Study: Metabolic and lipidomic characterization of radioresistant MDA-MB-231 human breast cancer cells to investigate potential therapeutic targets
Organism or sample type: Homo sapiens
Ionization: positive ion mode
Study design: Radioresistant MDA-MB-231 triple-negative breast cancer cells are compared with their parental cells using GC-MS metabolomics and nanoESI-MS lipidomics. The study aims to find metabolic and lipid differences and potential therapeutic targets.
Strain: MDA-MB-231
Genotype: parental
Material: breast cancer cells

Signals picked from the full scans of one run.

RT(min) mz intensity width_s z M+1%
0.23 772.3 1.5e4 1 - -
0.23 1069.9 1.5e4 3 1 105
0.23 719.0 1.4e4 3 - -
0.23 1037.6 1.4e4 6 1 94
0.23 825.5 1.3e4 2 - -
0.23 830.1 1.3e4 4 - -
0.23 1032.6 1.2e4 2 - -
0.23 716.5 1.2e4 1 - -
0.23 1070.6 1.1e4 1 - -
0.23 1098.7 1.1e4 1 - -
0.23 1044.0 1.1e4 3 - -
0.23 679.7 9.9e3 1 - -
0.23 655.4 9.5e3 1 - -
0.23 1069.5 9.4e3 2 - -
0.23 626.3 2.0e4 8 - -
0.23 684.1 1.8e4 6 - -
0.23 774.1 1.6e4 8 - -
0.23 1055.6 1.3e4 3 - -
0.23 797.7 1.3e4 2 - -
0.23 599.3 1.3e4 1 - -
0.23 523.4 1.3e4 6 - -
0.23 538.2 1.3e4 2 - -
0.23 1123.8 1.1e4 1 - -
0.23 1041.2 1.9e4 9 - -
0.23 985.3 1.9e4 10 - -
0.23 797.0 1.8e4 3 - -
0.23 685.1 1.6e4 9 - -
0.23 944.9 1.3e4 2 - -
0.23 1054.9 1.1e4 1 - -
0.23 612.1 2.1e4 1 - -
0.23 833.9 1.8e4 2 - -
0.23 579.6 1.8e4 11 - -
0.23 642.8 1.7e4 3 - -
0.23 1034.7 1.7e4 2 - -
0.23 777.5 1.6e4 3 - -
0.23 756.4 1.4e4 1 - -
0.23 724.4 1.4e4 5 - -
0.23 837.0 1.3e4 1 - -
0.23 613.8 1.2e4 1 - -
0.23 670.7 1.2e4 2 - -
